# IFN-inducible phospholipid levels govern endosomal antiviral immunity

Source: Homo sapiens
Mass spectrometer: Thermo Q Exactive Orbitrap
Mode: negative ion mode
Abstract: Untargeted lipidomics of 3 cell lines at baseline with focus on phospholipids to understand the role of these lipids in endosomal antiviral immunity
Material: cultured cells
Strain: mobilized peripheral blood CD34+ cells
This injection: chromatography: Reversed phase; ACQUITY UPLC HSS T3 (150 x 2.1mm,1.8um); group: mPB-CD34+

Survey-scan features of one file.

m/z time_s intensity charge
213.909 77 2.8e4 -
167.082 77 2.1e4 -
611.147 77 1.9e4 1
165.067 77 1.4e4 -
155.082 77 1.4e4 -
360.972 77 1.4e4 -
158.082 77 7.8e3 -
170.082 77 7.1e3 -
161.894 79 3.2e4 -
164.895 79 3.0e4 -
158.893 79 3.0e4 -
159.939 79 2.9e4 -
264.953 79 2.1e4 -
151.051 79 1.9e4 -
204.904 79 1.9e4 -
157.098 79 1.3e4 -
347.041 79 1.1e4 -
206.906 79 8.6e3 -
305.070 79 7.4e3 -
172.098 79 6.5e3 -
164.071 80 3.3e4 -
217.049 80 2.5e4 -
203.083 80 2.3e4 -
214.145 80 1.8e4 -
215.129 80 1.4e4 -
178.988 80 1.2e4 -
229.145 80 1.1e4 -
198.906 80 9.3e3 -
180.078 80 8.1e3 -
301.167 80 7.2e3 -
219.008 80 6.7e3 -
168.066 80 6.4e3 -
346.057 80 6.3e3 -
176.930 80 5.6e3 -
194.883 80 5.0e3 -
255.247 80 4.7e3 -
191.884 80 4.0e3 -
439.938 82 5.3e3 -
243.136 82 4.5e3 -
281.213 82 4.3e3 -
